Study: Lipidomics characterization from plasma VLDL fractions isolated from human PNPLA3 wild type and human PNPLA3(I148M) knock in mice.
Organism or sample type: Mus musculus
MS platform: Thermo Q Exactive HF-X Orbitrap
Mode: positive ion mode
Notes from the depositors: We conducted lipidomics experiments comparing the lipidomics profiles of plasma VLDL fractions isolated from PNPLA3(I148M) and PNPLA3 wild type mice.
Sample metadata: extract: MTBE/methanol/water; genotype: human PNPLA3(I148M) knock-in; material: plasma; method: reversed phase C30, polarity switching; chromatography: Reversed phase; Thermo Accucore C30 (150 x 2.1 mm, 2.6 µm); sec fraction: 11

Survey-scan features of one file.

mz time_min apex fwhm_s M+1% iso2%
304.2997 1.63 1.7e6 13 23 -
268.1907 1.63 3.9e5 9 - -
306.2637 1.64 2.3e6 8 17 3
429.4052 1.74 7.8e5 11 27 -
365.1360 1.78 1.2e7 11 22 3
360.1805 1.78 5.1e6 11 21 3
343.1540 1.78 3.5e6 10 22 3
431.2177 1.78 8.5e5 10 - -
381.1098 1.78 5.9e5 11 - -
388.2117 1.79 1.6e6 11 27 5
312.2296 1.85 6.9e5 8 20 -
355.2353 1.85 5.0e5 9 15 -
267.1719 1.87 7.0e6 9 15 1
291.2316 1.87 4.2e5 11 22 -
455.4208 1.94 5.1e5 12 32 -
399.2506 1.96 1.0e6 11 22 -
324.2167 1.96 4.6e5 10 - -
378.3210 1.96 3.9e5 9 23 -
279.1590 1.97 3.8e6 11 19 2
301.1409 1.97 1.1e6 10 18 -
532.3848 2.08 4.2e5 11 30 -
431.4209 2.12 9.5e6 9 27 4
488.3584 2.12 3.9e5 11 33 -
332.3310 2.24 3.7e6 12 26 3
457.4365 2.26 7.2e6 15 29 5
261.1307 2.28 5.1e5 4 - -
261.0658 2.28 4.0e5 6 - -
387.3944 2.39 8.0e5 10 26 -
214.2166 2.40 9.4e5 142 - -
355.9342 2.51 6.4e5 250 - -
413.4101 2.57 7.5e5 29 27 -
330.3365 2.75 9.0e5 9 20 -
242.0348 2.79 9.0e5 4 - -
261.0658 2.79 5.5e5 6 - -
353.9361 2.82 1.4e6 298 - -
242.0349 2.94 9.5e5 4 - -
261.0658 2.94 5.9e5 4 - -
261.1306 2.94 4.0e5 4 - -
356.3522 2.97 8.3e5 8 24 -
459.4522 3.03 6.7e6 11 30 5
242.0348 3.06 1.6e6 4 - -
226.0122 3.06 1.2e6 4 - -
261.0659 3.06 1.0e6 4 - -
261.1308 3.06 7.9e5 4 - -
300.2016 3.06 6.7e5 4 - -
208.0395 3.06 6.7e5 30 - -
305.1571 3.06 6.2e5 4 - -
201.0083 3.06 6.0e5 4 - -
344.2279 3.06 5.7e5 4 - -
256.0868 3.06 5.5e5 4 - -
228.0076 3.06 5.1e5 4 - -
388.2543 3.06 4.8e5 4 - -
224.0118 3.06 4.7e5 4 - -
415.4258 3.13 4.6e5 12 29 -
529.3998 3.33 2.1e7 10 29 5
360.3623 3.33 8.4e5 13 29 -
464.3585 3.34 1.5e6 12 26 -
528.3936 3.36 1.4e6 11 - -
268.2998 3.36 4.0e5 9 24 -
487.3525 3.49 1.4e6 10 28 5
544.4213 3.52 6.5e5 9 33 -
242.0348 3.53 9.5e5 4 - -
261.0658 3.53 5.6e5 4 - -
279.0933 3.53 4.3e5 4 - -
415.4258 3.55 4.8e5 12 25 -
684.4453 3.58 5.8e5 10 30 -
500.3948 3.59 1.1e6 9 32 7
456.3684 3.62 1.3e6 9 28 5
654.3326 3.65 6.3e5 13 40 11
412.3421 3.68 8.2e5 9 24 -
636.4240 3.85 1.9e6 21 36 -
358.3678 4.10 7.2e5 8 27 -
312.3623 4.22 4.6e5 11 27 -
284.2947 4.26 1.8e6 177 - -
354.3002 4.84 9.6e5 9 23 -
325.2712 4.99 6.3e5 9 21 -
382.4407 5.41 1.2e6 84 - -
284.2947 6.42 2.0e6 16 19 -
556.4423 6.76 6.9e5 271 - -
644.4949 6.76 4.9e5 64 - -
746.5628 6.76 4.1e5 260 48 -
584.4737 6.77 7.7e5 201 - -
452.3947 6.80 6.6e5 243 - -
454.2927 6.80 4.4e5 10 23 -
571.4615 6.80 4.3e5 238 - -
391.2841 6.82 2.3e6 23 28 -
413.2662 6.82 1.5e6 114 29 -
672.5260 6.86 4.6e5 207 - -
600.4686 6.88 6.8e5 270 - -
393.2976 6.92 1.6e6 6 25 -
371.3156 6.92 9.2e5 6 23 -
388.3421 6.92 5.0e5 6 21 -
496.4210 6.98 7.6e5 202 - -
702.5370 7.01 6.0e5 241 - -
628.4999 7.01 5.9e5 205 - -
719.6499 7.21 4.2e5 46 - -
699.6042 7.27 9.8e5 110 50 -
701.6197 7.28 1.7e7 46 - -
723.6015 7.28 7.1e6 46 - -
725.6082 7.28 9.4e5 45 - -
